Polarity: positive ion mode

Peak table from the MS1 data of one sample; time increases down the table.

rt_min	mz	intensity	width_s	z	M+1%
15.71	630.599	2.7e1	7	-	-
15.71	534.503	2.5e1	16	-	-
15.71	570.589	1.6e1	5	-	-
15.71	661.625	1.4e1	4	-	-
15.71	642.602	1.4e1	5	-	-
15.71	561.522	1.2e1	3	-	-
15.72	593.577	2.8e1	4	-	-
15.72	607.584	1.9e1	4	-	-
15.72	666.703	1.6e1	5	-	-
15.72	185.984	6.1e0	5	-	-
15.73	568.589	2.6e1	6	-	-
15.73	508.493	2.6e1	4	-	-
15.73	111.679	7.7e0	5	-	-
15.74	715.216	1.7e1	5	-	-
15.74	497.479	1.1e1	7	-	-
15.75	146.984	3.8e1	18	-	-
15.75	590.573	3.3e1	3	-	-
15.75	646.632	2.7e1	4	-	-
15.75	670.632	2.2e1	4	-	-
15.75	496.498	2.2e1	3	-	-
15.75	494.474	1.6e1	3	-	-
15.75	112.978	6.1e0	5	-	-
15.75	624.650	3.8e1	7	-	-
15.75	602.570	2.6e1	12	-	-
15.75	384.351	2.1e1	6	-	-
15.75	674.660	1.6e1	7	-	-
15.75	114.019	9.1e0	4	-	-
15.76	588.549	3.0e1	5	-	-
15.76	616.582	2.3e1	3	-	-
15.76	520.471	2.0e1	4	-	-
15.76	217.113	1.8e1	6	-	-
15.76	659.619	1.5e1	5	-	-
15.77	673.663	1.1e1	3	-	-
15.77	124.972	7.1e0	5	-	-
15.78	588.559	2.9e1	11	-	-
15.78	553.552	2.9e1	8	-	-
15.78	591.573	2.9e1	13	-	-
15.78	339.350	2.3e1	5	-	-
15.78	637.645	1.8e1	7	-	-
15.78	149.025	1.4e1	4	-	-
15.78	100.959	7.7e0	4	-	-
15.79	620.614	3.9e1	6	-	-
15.79	651.650	2.2e1	8	-	-
15.79	702.664	1.6e1	4	-	-
15.79	354.200	1.5e1	5	-	-
15.80	568.588	3.8e1	3	-	-
15.80	555.574	2.2e1	3	-	-
15.80	102.132	2.0e1	8	-	-
15.80	110.017	1.3e1	6	-	-
15.80	718.744	1.0e1	6	-	-
15.80	173.082	5.1e0	5	-	-
15.80	614.570	2.1e1	5	-	-
15.80	525.524	1.6e1	5	-	-
15.80	523.506	1.4e1	6	-	-
15.81	632.619	4.0e1	7	-	-
15.81	595.597	2.8e1	8	-	-
15.81	113.516	7.1e0	7	-	-
15.82	618.608	3.7e1	5	-	-
15.82	652.683	1.8e1	3	-	-
15.82	928.255	1.4e1	4	-	-
15.82	1003.294	7.1e0	4	-	-
15.82	490.465	4.7e0	5	-	-
15.83	624.641	2.8e1	4	-	-
15.83	570.594	1.6e1	5	-	-
15.84	620.624	3.8e1	3	-	-
15.84	634.634	3.6e1	3	-	-
15.84	498.504	2.3e1	3	-	-
15.84	672.650	2.3e1	9	-	-
15.84	518.468	1.7e1	2	-	-
15.84	453.787	1.7e1	6	-	-
15.84	699.668	1.0e1	4	-	-
15.85	140.998	3.4e1	8	-	-
15.85	650.651	3.1e1	11	-	-
15.85	520.484	2.2e1	7	-	-
15.85	736.771	1.2e1	5	-	-
15.85	493.444	7.1e0	6	-	-
15.86	608.623	3.9e1	4	-	-
15.86	522.506	2.8e1	4	-	-
15.86	603.571	2.1e1	3	-	-
15.86	688.662	2.0e1	3	-	-
15.86	556.470	7.3e0	5	-	-
15.86	604.584	3.7e1	22	-	-
15.86	586.542	2.0e1	8	-	-
15.86	670.649	1.2e1	6	-	-
15.86	663.468	9.1e0	4	-	-
15.87	138.979	1.9e1	7	-	-
15.87	521.512	1.0e1	2	-	-
15.88	548.525	3.2e1	4	-	-
15.88	636.636	2.8e1	4	-	-
15.88	661.638	2.4e1	4	-	-
15.88	642.623	2.2e1	4	-	-
15.88	546.501	1.9e1	6	-	-
15.88	165.992	1.6e1	4	-	-
15.88	665.658	1.5e1	5	-	-
15.88	485.359	1.2e1	4	-	-
15.89	141.990	3.7e1	5	-	-
15.89	550.551	3.6e1	5	-	-
15.89	664.686	2.8e1	4	-	-
15.89	105.962	7.1e0	5	-	-
15.90	406.337	3.1e1	9	-	-
15.90	593.576	2.8e1	5	-	-
15.90	567.569	2.7e1	7	-	-
15.90	514.531	1.1e1	4	-	-
15.90	302.915	6.9e0	3	-	-
15.91	540.551	3.9e1	4	-	-
15.91	591.564	2.5e1	4	-	-
15.91	443.339	1.0e1	6	-	-
15.91	696.647	8.1e0	3	-	-
15.91	536.522	3.3e1	9	-	-
15.91	582.588	3.3e1	8	-	-
15.91	664.675	3.2e1	4	-	-
15.91	565.556	2.9e1	6	-	-
15.91	581.581	2.6e1	3	-	-
15.91	714.692	2.1e1	3	-	-
15.91	494.481	1.5e1	5	-	-
15.91	136.026	1.4e1	7	-	-
15.91	391.293	1.1e1	10	-	-
15.91	114.017	1.0e1	6	-	-
15.91	183.967	8.1e0	5	-	-
15.92	560.521	2.3e1	6	-	-
15.92	508.492	2.0e1	4	-	-
15.92	673.653	1.2e1	4	-	-
15.93	568.577	3.7e1	6	-	-
15.93	621.604	2.6e1	4	-	-
15.93	525.517	2.3e1	5	-	-
15.93	354.376	2.2e1	5	-	-
15.93	537.522	2.0e1	5	-	-
15.93	708.676	1.8e1	3	-	-
15.94	524.519	3.9e1	17	-	-
15.94	662.648	2.7e1	4	-	-
15.94	715.194	1.7e1	4	-	-
15.94	142.990	1.5e1	5	-	-
15.95	522.504	2.6e1	4	-	-
15.95	574.532	2.5e1	7	-	-
15.95	927.237	1.9e1	3	-	-
15.95	675.644	1.7e1	3	-	-
15.96	608.613	3.9e1	3	1	63
15.96	145.959	2.2e1	6	-	-
15.96	441.317	1.2e1	5	-	-
15.96	229.146	8.1e0	3	-	-
15.96	149.021	8.1e0	4	-	-
15.97	568.588	3.9e1	4	-	-
15.97	632.623	3.1e1	10	-	-
15.97	549.520	2.5e1	9	-	-
15.97	574.548	2.5e1	4	-	-
15.97	674.652	2.4e1	8	-	-
15.97	561.520	1.8e1	3	-	-
15.97	285.919	9.0e0	6	-	-
15.97	526.548	3.3e1	9	-	-
15.97	565.549	2.4e1	3	-	-
15.97	684.653	1.2e1	4	-	-
15.97	217.106	1.2e1	4	-	-
15.98	664.689	2.8e1	9	-	-
15.98	663.659	2.0e1	4	-	-
15.98	689.692	1.4e1	2	-	-
15.99	605.572	1.9e1	5	-	-
15.99	228.199	1.4e1	5	-	-
16.00	538.536	3.9e1	10	-	-
16.00	114.017	9.1e0	4	-	-
16.01	146.985	3.4e1	7	-	-
16.01	536.511	2.7e1	4	-	-
16.01	553.548	2.2e1	4	-	-
16.01	619.587	2.2e1	5	-	-
16.01	560.520	2.1e1	6	-	-
16.01	721.726	5.1e0	4	-	-
16.02	648.648	3.9e1	6	-	-
16.02	678.694	2.3e1	4	1	52
16.02	673.627	1.6e1	7	-	-
16.02	453.799	1.0e1	5	-	-
16.02	565.563	2.6e1	4	-	-
16.02	581.593	2.2e1	11	-	-
16.02	530.468	8.6e0	6	-	-
16.02	425.246	4.8e0	4	-	-
16.03	100.011	1.8e1	4	-	-
16.03	496.480	1.7e1	5	-	-
16.03	687.677	1.2e1	3	-	-
16.04	582.601	3.8e1	5	-	-
16.04	112.519	2.7e1	5	-	-
16.04	569.581	2.0e1	5	-	-
16.04	626.667	1.4e1	5	-	-
16.04	668.608	1.4e1	3	-	-
16.04	625.521	8.4e0	4	-	-
16.05	634.627	3.9e1	11	-	-
16.05	562.545	3.3e1	5	-	-
16.05	535.498	1.5e1	3	-	-
16.05	331.203	6.1e0	5	-	-
16.06	650.663	3.2e1	10	1	48
16.06	605.581	2.4e1	4	-	-
16.06	600.539	2.2e1	4	1	61
16.06	631.591	1.9e1	4	-	-
16.06	607.588	1.9e1	8	-	-
16.07	583.595	1.9e1	6	-	-
16.07	675.679	1.5e1	4	-	-
16.07	612.663	9.7e0	4	-	-
16.07	472.489	9.1e0	4	-	-
16.07	101.010	7.1e0	6	-	-
16.07	588.554	2.6e1	7	-	-
16.07	584.610	1.9e1	5	-	-
16.07	717.718	8.1e0	4	-	-
16.08	927.247	2.2e1	7	-	-
